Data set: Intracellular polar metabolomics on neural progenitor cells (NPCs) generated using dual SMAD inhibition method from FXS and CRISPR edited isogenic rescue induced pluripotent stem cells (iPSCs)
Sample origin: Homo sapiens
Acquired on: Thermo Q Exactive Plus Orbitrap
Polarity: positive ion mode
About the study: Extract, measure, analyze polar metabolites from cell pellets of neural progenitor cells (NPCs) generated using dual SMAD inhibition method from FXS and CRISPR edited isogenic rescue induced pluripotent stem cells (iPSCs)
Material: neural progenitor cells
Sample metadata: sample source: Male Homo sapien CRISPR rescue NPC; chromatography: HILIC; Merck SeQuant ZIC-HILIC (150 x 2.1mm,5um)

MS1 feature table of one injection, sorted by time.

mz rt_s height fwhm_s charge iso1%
157.028 940 3.3e4 28 - -
149.060 940 3.1e4 16 - -
141.121 942 4.0e4 107 - -
259.956 942 3.7e4 20 - -
149.013 943 6.2e4 75 - -
198.112 943 4.7e4 38 - -
219.105 943 4.0e4 36 - -
192.098 943 3.6e4 10 - -
266.123 943 3.2e4 10 - -
119.086 945 1.2e5 28 - -
113.060 946 3.7e4 9 - -
180.065 946 3.3e4 10 - -
81.070 946 3.2e4 9 - -
710.219 947 1.1e5 32 - -
235.913 949 5.2e4 43 - -
183.077 949 3.7e4 20 - -
195.076 949 3.3e4 17 - -
132.149 950 3.0e4 9 - -
828.087 952 8.8e4 28 - -
159.168 952 3.8e4 16 - -
208.133 953 4.5e4 16 - -
212.104 953 4.3e4 13 - -
174.149 953 3.2e4 20 - -
176.070 953 2.9e4 16 - -
119.086 955 9.9e4 12 - -
205.118 955 4.1e4 26 - -
215.157 955 3.8e4 46 - -
203.102 955 3.5e4 14 - -
245.113 955 3.1e4 20 - -
150.027 956 4.6e4 36 - -
198.076 956 4.6e4 51 - -
195.088 956 4.3e4 30 - -
186.112 956 4.2e4 91 - -
133.086 956 2.9e4 13 - -
188.139 958 4.5e4 28 - -
429.278 958 4.0e4 23 - -
97.084 958 3.8e4 20 - -
136.067 959 4.4e4 14 - -
147.055 959 4.4e4 65 - -
152.082 959 4.0e4 39 - -
125.060 959 3.4e4 17 - -
103.123 959 3.1e4 16 - -
233.914 960 5.9e4 58 - -
212.105 960 4.7e4 19 - -
205.086 960 3.5e4 22 - -
110.073 960 3.1e4 19 - -
200.058 962 3.0e4 38 - -
123.060 963 5.9e4 17 - -
123.079 963 4.0e4 12 - -
107.071 963 3.3e4 12 - -
119.085 965 1.0e5 9 - -
147.084 965 4.0e4 36 - -
196.107 965 3.9e4 12 - -
285.200 965 3.7e4 59 - -
91.055 966 1.0e5 26 - -
206.025 968 5.7e4 54 - -
133.079 968 4.2e4 28 - -
165.113 968 4.2e4 38 - -
105.106 969 4.4e4 61 - -
223.154 971 3.7e4 12 - -
180.044 971 3.3e4 25 - -
164.107 972 4.1e4 26 - -
225.123 972 3.2e4 14 - -
250.994 974 4.7e4 51 - -
161.071 974 4.0e4 19 - -
234.185 974 4.0e4 19 - -
154.072 975 4.4e4 38 - -
259.956 975 3.3e4 9 - -
123.060 976 5.5e4 14 - -
370.982 976 4.8e4 32 - -
266.123 976 3.5e4 13 - -
828.087 978 7.3e4 14 - -
240.142 978 4.0e4 91 - -
193.122 979 4.5e4 61 - -
